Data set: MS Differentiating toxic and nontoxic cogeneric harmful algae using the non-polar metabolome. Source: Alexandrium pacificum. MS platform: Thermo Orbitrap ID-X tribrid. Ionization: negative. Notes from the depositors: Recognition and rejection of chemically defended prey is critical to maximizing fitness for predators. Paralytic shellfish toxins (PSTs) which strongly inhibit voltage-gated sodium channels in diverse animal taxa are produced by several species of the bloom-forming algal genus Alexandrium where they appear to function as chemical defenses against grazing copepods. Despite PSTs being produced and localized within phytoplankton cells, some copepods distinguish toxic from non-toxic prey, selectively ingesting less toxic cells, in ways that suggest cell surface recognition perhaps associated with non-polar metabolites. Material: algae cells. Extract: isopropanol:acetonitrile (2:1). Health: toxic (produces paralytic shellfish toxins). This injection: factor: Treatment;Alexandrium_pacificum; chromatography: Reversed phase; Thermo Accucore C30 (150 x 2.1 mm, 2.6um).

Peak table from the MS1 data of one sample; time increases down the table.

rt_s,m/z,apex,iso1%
315,863.771,3.0e5,-
315,584.525,2.7e5,-
315,878.754,2.6e5,62
315,803.750,2.3e5,-
315,678.500,1.7e6,-
315,665.500,1.5e6,40
315,577.520,1.3e6,39
315,523.511,1.3e6,-
315,635.489,1.1e6,35
315,764.722,3.2e5,-
315,649.513,2.4e5,-
315,755.633,2.3e5,49
315,801.734,2.2e5,-
315,844.571,2.2e5,-
315,760.691,2.2e5,-
315,777.734,2.1e5,-
315,713.521,2.0e5,-
315,973.808,2.0e5,-
316,775.550,1.6e6,42
316,507.479,1.4e6,-
316,950.673,1.1e6,66
316,1253.974,6.9e5,77
316,653.500,5.0e5,47
316,1279.973,4.5e5,82
316,676.633,4.1e5,31
316,793.693,4.0e5,-
316,821.724,3.0e5,-
316,1066.655,3.0e5,-
316,855.636,2.6e5,71
316,662.581,2.1e5,-
316,1252.977,1.9e5,-
316,667.515,1.0e6,52
316,538.493,7.1e5,-
316,778.701,6.2e5,-
316,789.698,5.5e5,-
316,745.672,4.5e5,-
316,717.640,4.1e5,-
316,791.641,3.7e5,-
316,859.740,3.0e5,-
316,747.484,2.5e5,-
